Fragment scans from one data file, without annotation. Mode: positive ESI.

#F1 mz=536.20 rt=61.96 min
536.2000;100.0 395.2000;6.3
